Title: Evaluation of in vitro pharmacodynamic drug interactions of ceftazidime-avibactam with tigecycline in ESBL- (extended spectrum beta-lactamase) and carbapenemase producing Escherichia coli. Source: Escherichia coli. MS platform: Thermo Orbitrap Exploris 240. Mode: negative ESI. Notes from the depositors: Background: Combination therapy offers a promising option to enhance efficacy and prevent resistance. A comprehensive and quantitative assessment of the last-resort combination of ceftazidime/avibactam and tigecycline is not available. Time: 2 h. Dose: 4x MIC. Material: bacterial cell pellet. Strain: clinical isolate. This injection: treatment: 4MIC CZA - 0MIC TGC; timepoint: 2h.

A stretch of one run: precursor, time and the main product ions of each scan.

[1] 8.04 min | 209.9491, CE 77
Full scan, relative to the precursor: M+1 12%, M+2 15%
- 209.950 <22>
- 127.666 <6>
- 84.545 <5>
- 61.988 <100>

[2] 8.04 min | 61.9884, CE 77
- 61.988 <100>
- 45.994 <8>

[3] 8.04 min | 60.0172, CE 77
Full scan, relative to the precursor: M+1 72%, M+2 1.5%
- 60.017 <100>
- 59.014 <1>

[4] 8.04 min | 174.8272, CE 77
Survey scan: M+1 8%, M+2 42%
- 174.829 <100>
- 117.217 <2>
- 89.483 <2>
- 81.258 <2>
- 74.194 <2>
- 69.218 <2>
- 63.170 <2>

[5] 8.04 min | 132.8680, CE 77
- 132.868 <100>
- 73.947 <2>
- 72.896 <2>
- 60.895 <2>
- 46.070 <2>

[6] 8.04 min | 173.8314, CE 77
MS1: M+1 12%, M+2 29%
- 173.831 <100>
- 171.696 <18>
- 141.444 <19>
- 136.864 <24>
- 83.409 <15>
- 71.662 <15>
- 51.260 <16>

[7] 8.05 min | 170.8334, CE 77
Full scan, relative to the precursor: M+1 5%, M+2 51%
- 170.833 <100>
- 127.076 <2>
- 98.169 <1>
- 95.602 <1>
- 79.626 <2>
- 46.383 <1>
- 45.251 <1>
- 44.470 <1>
- 41.098 <1>

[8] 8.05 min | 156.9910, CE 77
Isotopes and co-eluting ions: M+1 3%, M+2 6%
- 59.014 <100>

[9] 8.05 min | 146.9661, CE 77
- 61.988 <100>
- 45.994 <4>

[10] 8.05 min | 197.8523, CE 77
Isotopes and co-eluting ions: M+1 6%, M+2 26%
- 113.485 <43>
- 109.148 <48>
- 106.356 <48>
- 72.603 <48>
- 71.626 <44>
- 68.473 <45>
- 61.989 <100>

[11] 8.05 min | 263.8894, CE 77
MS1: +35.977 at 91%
- 160.606 <80>
- 144.124 <80>
- 110.420 <76>
- 88.829 <90>
- 80.635 <100>

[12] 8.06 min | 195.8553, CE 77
- 160.692 <93>
- 114.317 <100>
- 72.677 <99>
- 57.695 <95>

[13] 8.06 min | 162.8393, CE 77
- 146.355 <5>
- 96.811 <6>
- 61.988 <100>
- 54.564 <5>
- 53.278 <6>
- 51.405 <6>
- 45.712 <5>

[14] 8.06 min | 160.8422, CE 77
- 134.367 <87>
- 134.130 <84>
- 43.440 <100>
- 41.334 <84>

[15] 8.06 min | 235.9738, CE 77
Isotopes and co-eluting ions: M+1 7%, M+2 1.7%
- 136.179 <8>
- 127.656 <8>
- 71.750 <8>
- 60.418 <8>
- 59.014 <100>
- 58.717 <8>
- 57.849 <8>
- 53.144 <9>

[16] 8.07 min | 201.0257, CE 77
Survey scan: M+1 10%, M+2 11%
- 201.026 <8>
- 159.015 <2>
- 157.036 <7>
- 59.014 <100>

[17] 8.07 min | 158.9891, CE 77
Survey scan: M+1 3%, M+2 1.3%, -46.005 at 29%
- 145.711 <5>
- 84.470 <6>
- 83.321 <5>
- 59.014 <100>
- 46.906 <6>

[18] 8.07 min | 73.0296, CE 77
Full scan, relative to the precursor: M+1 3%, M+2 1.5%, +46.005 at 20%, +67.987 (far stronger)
- 73.030 <100>
- 72.774 <10>

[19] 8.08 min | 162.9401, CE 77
- 157.035 <8>
- 61.988 <100>
- 51.601 <8>
- 46.487 <10>

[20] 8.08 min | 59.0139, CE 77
- 41.994 <100>

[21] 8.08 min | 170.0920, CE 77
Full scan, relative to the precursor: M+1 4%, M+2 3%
- 153.066 <100>
- 133.843 <42>
- 72.009 <73>
- 46.338 <43>

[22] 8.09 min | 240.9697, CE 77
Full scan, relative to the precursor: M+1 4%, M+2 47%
- 131.378 <10>
- 59.014 <100>
- 56.392 <12>

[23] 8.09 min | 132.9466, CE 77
- 115.126 <70>
- 114.093 <82>
- 94.961 <76>
- 81.092 <73>
- 59.014 <100>
- 57.035 <93>

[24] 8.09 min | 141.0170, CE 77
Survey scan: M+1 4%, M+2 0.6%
- 59.014 <100>

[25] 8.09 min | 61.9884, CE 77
- 61.988 <100>
- 45.994 <8>

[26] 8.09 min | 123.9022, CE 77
- 123.902 <100>
- 116.483 <7>
- 94.030 <9>
- 80.272 <6>
- 62.612 <6>
- 45.267 <6>
- 44.209 <7>
- 43.880 <7>

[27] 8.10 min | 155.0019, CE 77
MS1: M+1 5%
- 95.039 <84>
- 69.612 <100>
- 55.431 <76>
- 51.266 <72>
- 47.373 <79>

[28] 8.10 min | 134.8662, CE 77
- 134.866 <100>
- 100.531 <4>
- 60.955 <3>

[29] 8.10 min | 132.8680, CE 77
- 132.868 <100>
- 130.162 <4>
- 67.952 <3>
- 59.014 <6>

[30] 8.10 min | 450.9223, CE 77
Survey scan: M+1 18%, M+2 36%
- 408.471 <11>
- 280.383 <11>
- 156.991 <25>
- 150.429 <11>
- 145.395 <10>
- 130.554 <9>
- 109.630 <11>
- 74.235 <12>
- 72.334 <12>
- 69.416 <10>
- 59.014 <100>

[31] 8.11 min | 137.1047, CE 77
- 137.105 <100>
- 129.068 <9>
- 99.924 <9>
- 93.035 <12>
- 44.957 <9>
- 43.039 <9>

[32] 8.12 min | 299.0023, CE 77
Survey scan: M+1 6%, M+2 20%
- 258.428 <28>
- 201.025 <51>
- 160.611 <25>
- 148.612 <26>
- 133.767 <26>
- 122.103 <33>
- 75.695 <26>
- 72.142 <26>
- 59.014 <100>

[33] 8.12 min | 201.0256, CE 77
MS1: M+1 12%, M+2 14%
- 201.025 <9>
- 157.036 <6>
- 59.014 <100>

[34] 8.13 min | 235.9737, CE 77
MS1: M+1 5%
- 167.747 <7>
- 99.153 <6>
- 59.014 <100>

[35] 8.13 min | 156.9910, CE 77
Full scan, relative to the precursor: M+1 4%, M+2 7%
- 59.014 <100>

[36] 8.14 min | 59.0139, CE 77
- 59.014 <100>
- 57.789 <24>

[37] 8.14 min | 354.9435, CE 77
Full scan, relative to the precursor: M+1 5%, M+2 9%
- 147.188 <27>
- 116.428 <30>
- 114.587 <30>
- 94.600 <30>
- 66.563 <26>
- 59.014 <100>
- 54.280 <31>

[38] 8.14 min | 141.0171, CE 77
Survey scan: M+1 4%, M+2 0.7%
- 59.014 <100>

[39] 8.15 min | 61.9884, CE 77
- 61.988 <100>
- 45.994 <7>

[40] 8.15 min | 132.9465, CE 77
- 78.951 <100>
- 64.067 <97>
- 47.296 <87>
